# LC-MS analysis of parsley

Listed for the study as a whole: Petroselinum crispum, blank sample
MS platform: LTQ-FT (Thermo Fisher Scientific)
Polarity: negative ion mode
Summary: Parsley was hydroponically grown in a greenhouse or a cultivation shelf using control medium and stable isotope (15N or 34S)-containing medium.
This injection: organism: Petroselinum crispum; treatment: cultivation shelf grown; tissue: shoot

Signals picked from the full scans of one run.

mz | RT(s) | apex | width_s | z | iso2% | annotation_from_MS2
597.240 | 2480 | 2.2e5 | 14 | 1 | 4 |
485.224 | 2488 | 2.3e5 | 27 | 1 | - |
511.240 | 2488 | 2.1e5 | 25 | 1 | 3 |
509.224 | 2490 | 4.6e5 | 14 | 1 | 2 |
517.156 | 2490 | 1.3e5 | 27 | 1 | - |
325.093 | 2494 | 1.2e6 | 6 | - | - |
789.320 | 2496 | 2.3e5 | 21 | 1 | - |
523.204 | 2500 | 4.4e5 | 15 | 1 | - |
659.220 | 2500 | 2.3e5 | 13 | 1 | 4 |
469.136 | 2500 | 1.6e5 | 17 | 1 | - |
819.294 | 2500 | 1.5e5 | 13 | 1 | - |
691.153 | 2500 | 1.4e5 | 13 | 1 | - |
749.230 | 2502 | 1.4e6 | 15 | 1 | 7 |
849.304 | 2502 | 9.3e5 | 13 | 1 | 9 |
505.193 | 2502 | 1.5e5 | 15 | 1 | - |
785.289 | 2505 | 8.1e5 | 16 | 1 | 5 |
779.335 | 2507 | 1.1e6 | 14 | 1 | 8 |
499.240 | 2507 | 1.7e5 | 16 | 1 | - |
651.192 | 2511 | 2.6e7 | 21 | 1 | 7 |
325.093 | 2511 | 5.9e6 | 27 | - | - |
787.304 | 2511 | 3.7e5 | 31 | 1 | 6 |
743.277 | 2513 | 2.2e6 | 18 | 1 | 7 |
923.285 | 2513 | 9.5e5 | 14 | 1 | 12 |
597.183 | 2513 | 9.3e5 | 14 | 1 | 3 |
915.280 | 2513 | 2.8e5 | 18 | 1 | 10 |
797.289 | 2516 | 5.8e5 | 18 | 1 | 5 |
741.262 | 2516 | 3.1e5 | 27 | - | - |
799.305 | 2516 | 2.7e5 | 18 | 1 | 10 |
721.294 | 2516 | 2.2e5 | 18 | 1 | 9 |
751.305 | 2516 | 1.2e5 | 16 | 1 | - |
737.194 | 2521 | 7.7e5 | 13 | 1 | 6 |
780.273 | 2521 | 3.4e5 | 13 | 1 | 8 |
663.193 | 2523 | 2.2e5 | 15 | 1 | 6 |
411.093 | 2525 | 3.2e5 | 27 | 1 | - |
697.235 | 2525 | 2.0e5 | 12 | 1 | - |
500.178 | 2525 | 1.3e5 | 12 | 1 | - |
371.135 | 2530 | 1.7e5 | 17 | 1 | - |
509.224 | 2532 | 1.6e5 | 17 | 1 | 4 |
609.146 | 2536 | 7.3e5 | 13 | 1 | 3 |
549.255 | 2537 | 5.5e5 | 13 | 1 | 3 |
511.239 | 2545 | 4.5e5 | 16 | 1 | 2 |
507.208 | 2552 | 8.9e5 | 28 | 1 | 2 |
547.240 | 2552 | 4.0e5 | 14 | 1 | 3 |
587.198 | 2562 | 2.1e5 | 18 | 1 | 3 |
591.193 | 2562 | 1.4e5 | 23 | 1 | 5 |
579.136 | 2564 | 1.4e5 | 14 | 1 | - |
589.176 | 2568 | 2.3e6 | 19 | 1 | - |
1179.364 | 2568 | 3.0e5 | 14 | 1 | 19 |
1278.412 | 2568 | 1.7e5 | 12 | 1 | 30 |
549.256 | 2572 | 2.8e5 | 15 | 1 | 4 |
1109.374 | 2572 | 2.3e5 | 13 | 1 | 18 |
565.192 | 2576 | 2.1e6 | 15 | 1 | - |
1085.389 | 2576 | 1.4e5 | 13 | 1 | 19 |
469.135 | 2581 | 4.5e5 | 25 | 1 | 2 |
734.229 | 2585 | 1.4e6 | 12 | 1 | 7 |
688.224 | 2585 | 5.1e5 | 12 | 1 | 5 |
567.208 | 2585 | 1.7e5 | 19 | 1 | 4 |
643.224 | 2587 | 1.5e5 | 14 | 1 | 6 |
732.214 | 2589 | 1.9e5 | 12 | 1 | 9 |
839.336 | 2591 | 1.4e5 | 15 | 1 | 11 |
771.272 | 2606 | 1.5e5 | 18 | 1 | 7 |
511.240 | 2606 | 1.4e5 | 20 | 1 | - |
749.287 | 2606 | 1.4e5 | 27 | 1 | - |
711.214 | 2610 | 6.8e5 | 18 | 1 | 6 |
547.240 | 2610 | 5.1e5 | 16 | 1 | 3 |
857.345 | 2610 | 2.6e5 | 13 | 1 | 10 |
357.119 | 2610 | 1.5e5 | 16 | 1 | - |
347.117 | 2613 | 1.6e5 | 24 | 1 | - |
311.114 | 2613 | 1.6e5 | 22 | 1 | - |
703.228 | 2613 | 1.4e5 | 20 | 1 | - |
591.193 | 2617 | 1.6e5 | 16 | 1 | - |
732.214 | 2626 | 5.2e5 | 15 | 1 | - |
764.240 | 2630 | 1.7e5 | 13 | 1 | 8 |
375.166 | 2630 | 1.6e5 | 17 | 1 | - |
569.245 | 2643 | 1.6e5 | 13 | 1 | 2 |
453.198 | 2647 | 1.5e5 | 17 | 1 | - |
675.176 | 2650 | 1.9e6 | 19 | 1 | 5 |
533.188 | 2654 | 2.3e5 | 15 | 1 | 2 |
463.182 | 2658 | 2.0e5 | 16 | 1 | - |
509.224 | 2660 | 4.6e5 | 18 | 1 | - |
549.255 | 2666 | 1.7e6 | 11 | 1 | 3 |
503.250 | 2666 | 2.0e5 | 15 | 1 | - |
785.193 | 2668 | 5.3e5 | 13 | 1 | 8 |
503.177 | 2670 | 2.5e5 | 13 | 1 | - |
733.219 | 2670 | 1.5e5 | 16 | 1 | 7 |
811.193 | 2675 | 2.4e5 | 14 | 1 | 9 |
441.197 | 2678 | 1.3e6 | 12 | 1 | 2 |
395.192 | 2678 | 3.5e5 | 12 | 1 | - |
827.355 | 2682 | 3.1e5 | 10 | 1 | 10 |
433.171 | 2682 | 2.8e5 | 8 | 1 | - |
807.294 | 2684 | 1.9e5 | 10 | 1 | 10 |
387.166 | 2686 | 2.2e5 | 14 | 1 | - |
815.205 | 2686 | 1.8e5 | 17 | 1 | 8 |
547.167 | 2686 | 1.5e5 | 14 | 1 | - |
863.318 | 2688 | 3.7e5 | 12 | 1 | 8 |
433.172 | 2688 | 3.3e5 | 11 | 1 | - |
693.131 | 2688 | 2.3e5 | 15 | 1 | - |
843.255 | 2690 | 3.0e6 | 11 | 1 | 7 |
823.193 | 2692 | 5.5e6 | 13 | 1 | 9 |
411.093 | 2692 | 2.4e6 | 21 | - | - |
1227.310 | 2692 | 1.5e5 | 13 | 1 | 19 |
901.298 | 2694 | 2.1e6 | 11 | 1 | 10 |
367.104 | 2694 | 7.8e5 | 17 | 1 | - |
881.235 | 2699 | 1.5e7 | 21 | 1 | 11 |
775.160 | 2699 | 1.6e5 | 13 | 1 | - |
1175.335 | 2701 | 2.0e5 | 15 | 1 | 26 |
939.244 | 2701 | 1.6e5 | 19 | 1 | 23 |
705.189 | 2701 | 1.4e5 | 19 | 1 | - |
939.277 | 2703 | 1.8e7 | 19 | 1 | 14 |
469.135 | 2703 | 9.1e6 | 24 | - | - |
471.139 | 2703 | 1.5e5 | 24 | 1 | - |
881.206 | 2707 | 1.2e5 | 26 | 1 | - |
1135.282 | 2709 | 7.1e5 | 13 | 1 | 20 |
1077.239 | 2709 | 3.0e5 | 13 | 1 | 14 |
887.321 | 2709 | 1.4e5 | 19 | 1 | 15 |
665.136 | 2711 | 8.1e5 | 13 | 1 | 6 |
1133.413 | 2714 | 1.8e5 | 11 | 1 | 22 |
1033.283 | 2716 | 1.6e6 | 11 | 1 | 14 |
433.172 | 2716 | 2.2e5 | 13 | - | - |
863.320 | 2716 | 2.2e5 | 9 | 1 | - |
663.267 | 2716 | 2.0e5 | 13 | 1 | - |
1229.288 | 2716 | 1.9e5 | 9 | 1 | - |
387.166 | 2716 | 1.3e5 | 13 | 1 | - |
975.243 | 2718 | 7.3e5 | 13 | 1 | 13 |
1080.288 | 2718 | 1.7e5 | 7 | 2 | - |
798.213 | 2718 | 1.5e5 | 9 | 2 | - |
995.304 | 2720 | 9.7e5 | 13 | 1 | 16 |
769.190 | 2720 | 1.2e5 | 15 | 2 | - |
1129.295 | 2725 | 4.1e5 | 29 | - | - |
1409.364 | 2725 | 2.6e5 | 26 | - | - |
846.720 | 2725 | 2.3e5 | 29 | - | - |
899.283 | 2727 | 3.1e5 | 17 | 1 | 15 |
1173.290 | 2729 | 1.3e6 | 22 | 1 | 18 |
626.135 | 2729 | 7.1e5 | 17 | 1 | 5 |
859.230 | 2729 | 1.8e5 | 17 | 1 | 14 |
1409.866 | 2731 | 4.0e5 | 26 | 1 | - |
1410.367 | 2731 | 3.1e5 | 26 | 1 | - |
599.117 | 2731 | 1.7e5 | 19 | 1 | 38 |
1127.287 | 2733 | 2.6e6 | 29 | 1 | - |
1029.346 | 2733 | 1.7e5 | 15 | 1 | 14 |
1127.790 | 2735 | 1.3e6 | 29 | 2 | - |
697.161 | 2735 | 2.3e5 | 26 | 1 | - |
845.215 | 2739 | 1.3e6 | 29 | 2 | - |
868.216 | 2739 | 2.8e5 | 29 | 2 | - |
563.140 | 2742 | 3.1e6 | 38 | 1 | 3 |
979.311 | 2742 | 2.9e5 | 20 | 1 | - |
609.145 | 2744 | 6.0e6 | 38 | 1 | 3 |
991.273 | 2744 | 1.4e6 | 20 | 1 | 16 |
429.140 | 2747 | 1.5e5 | 17 | 1 | - |
855.257 | 2749 | 2.1e5 | 15 | 1 | 12 |
383.135 | 2749 | 1.6e5 | 17 | 1 | - |
489.198 | 2749 | 1.4e5 | 14 | 1 | - |
597.183 | 2752 | 2.5e5 | 12 | 1 | 4 |
655.245 | 2754 | 1.9e5 | 18 | 1 | 6 |
871.194 | 2754 | 1.7e5 | 14 | 1 | 11 |
469.135 | 2758 | 2.2e5 | 26 | 1 | - |
1157.302 | 2763 | 1.8e5 | 20 | 1 | 19 |
693.277 | 2763 | 1.7e5 | 23 | 1 | 9 |
1203.307 | 2765 | 1.6e5 | 18 | 1 | 25 |
1187.313 | 2767 | 2.4e5 | 16 | 1 | 23 |
1063.296 | 2767 | 1.5e5 | 16 | 1 | 15 |
929.294 | 2767 | 1.4e5 | 14 | 1 | 14 |
639.155 | 2769 | 2.8e6 | 16 | - | - |
1233.316 | 2769 | 1.1e6 | 11 | 1 | 20 |
963.279 | 2771 | 1.8e5 | 16 | 1 | 14 |
489.198 | 2778 | 1.8e5 | 15 | 1 | - |
665.136 | 2780 | 1.7e5 | 10 | 1 | - |
843.424 | 2782 | 1.5e5 | 17 | 1 | 13 |
1009.321 | 2789 | 1.7e5 | 22 | 1 | - |
919.198 | 2789 | 1.3e5 | 16 | 1 | 13 |
639.155 | 2793 | 3.5e6 | 26 | 1 | 4 |
1233.313 | 2793 | 2.5e6 | 17 | 1 | 19 |
656.146 | 2793 | 1.9e5 | 18 | 1 | - |
593.151 | 2795 | 3.0e6 | 24 | 1 | 4 |
1187.312 | 2795 | 1.9e6 | 22 | 1 | 23 |
727.172 | 2795 | 1.3e5 | 20 | 1 | - |
465.198 | 2803 | 5.2e5 | 15 | 1 | 2 |
417.213 | 2803 | 1.3e5 | 15 | 1 | - |
491.213 | 2805 | 1.7e5 | 18 | 1 | - |
489.198 | 2810 | 1.4e5 | 16 | 1 | - |
1243.302 | 2813 | 2.6e5 | 16 | 1 | 24 |
609.146 | 2813 | 2.0e5 | 46 | - | - | C27H29O16-
649.140 | 2819 | 3.3e6 | 16 | 1 | 5 |
605.151 | 2819 | 5.3e5 | 16 | 1 | 6 |
1299.292 | 2819 | 1.4e5 | 12 | 1 | 24 |
661.251 | 2828 | 1.5e5 | 17 | 1 | 6 |
417.177 | 2834 | 1.9e5 | 16 | 1 | - |
831.329 | 2836 | 1.4e5 | 12 | 1 | - |
415.161 | 2836 | 1.3e5 | 16 | 1 | - |
431.098 | 2841 | 5.9e5 | 15 | 1 | 1 | C21H19O10-
491.213 | 2841 | 3.0e5 | 15 | 1 | - |
735.214 | 2845 | 2.0e5 | 12 | 1 | 7 |
899.320 | 2847 | 2.1e5 | 12 | 1 | 11 |
677.282 | 2849 | 3.4e5 | 17 | 1 | 7 |
883.382 | 2849 | 1.4e5 | 22 | 1 | - |
913.430 | 2849 | 1.4e5 | 14 | 1 | 14 |
1145.506 | 2851 | 2.5e5 | 11 | 1 | 23 |
467.213 | 2854 | 3.9e6 | 16 | 1 | 1 |
935.433 | 2854 | 3.7e6 | 14 | 1 | 11 |
1117.362 | 2856 | 2.4e6 | 15 | 1 | 21 |
